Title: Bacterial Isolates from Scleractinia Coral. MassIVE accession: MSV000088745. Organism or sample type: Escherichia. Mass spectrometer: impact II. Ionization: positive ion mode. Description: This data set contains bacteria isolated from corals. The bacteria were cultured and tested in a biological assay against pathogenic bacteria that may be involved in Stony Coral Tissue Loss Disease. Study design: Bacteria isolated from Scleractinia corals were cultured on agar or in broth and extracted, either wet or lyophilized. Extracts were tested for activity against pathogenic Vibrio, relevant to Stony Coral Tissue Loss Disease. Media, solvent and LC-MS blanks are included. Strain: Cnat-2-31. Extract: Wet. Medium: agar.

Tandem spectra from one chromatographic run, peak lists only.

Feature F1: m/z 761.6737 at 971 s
70.0647 [4.50]  116.0704 [19.93]  184.0735 [66.80]
406.3317 [51.90]  761.6747 [100.00]

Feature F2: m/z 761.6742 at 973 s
86.0962 [3.52]  184.0734 [62.45]  406.3322 [48.12]
761.6754 [100.00]

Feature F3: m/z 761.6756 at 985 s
70.0651 [3.79]  95.0846 [3.66]  184.0734 [65.53]
406.3315 [54.69]  761.6759 [100.00]

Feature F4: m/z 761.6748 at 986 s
70.0648 [5.43]  95.0852 [4.04]  184.0735 [64.89]
406.3314 [56.98]  761.6743 [100.00]

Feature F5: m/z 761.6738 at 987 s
70.0649 [5.18]  184.0731 [64.70]  406.3312 [56.88]
761.6735 [100.00]

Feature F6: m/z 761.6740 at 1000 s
70.0652 [5.01]  86.0963 [4.35]  184.0735 [79.69]
406.3316 [47.75]  761.6741 [100.00]

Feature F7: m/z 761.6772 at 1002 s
70.0646 [4.85]  95.0859 [3.59]  184.0735 [72.95]
406.3316 [50.63]  761.6742 [100.00]

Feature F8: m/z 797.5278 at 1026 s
86.0964 [3.03]  184.0734 [100.00]  195.0030 [43.53]
797.5286 [15.69]

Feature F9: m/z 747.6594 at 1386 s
70.0641 [3.90]  95.0862 [3.27]  116.0704 [22.38]
406.3319 [54.93]  747.6594 [100.00]

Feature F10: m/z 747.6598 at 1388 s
70.0645 [6.01]  95.0854 [3.67]  116.0701 [20.92]
406.3312 [48.97]  747.6591 [100.00]

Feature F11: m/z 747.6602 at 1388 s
70.0655 [8.14]  95.0858 [5.32]  116.0708 [36.28]
406.3322 [72.85]  747.6595 [100.00]

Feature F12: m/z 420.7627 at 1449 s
81.0699 [4.30]  86.0962 [39.28]  163.0159 [30.52]
184.0728 [10.87]  337.1828 [100.00]  355.1930 [32.42]
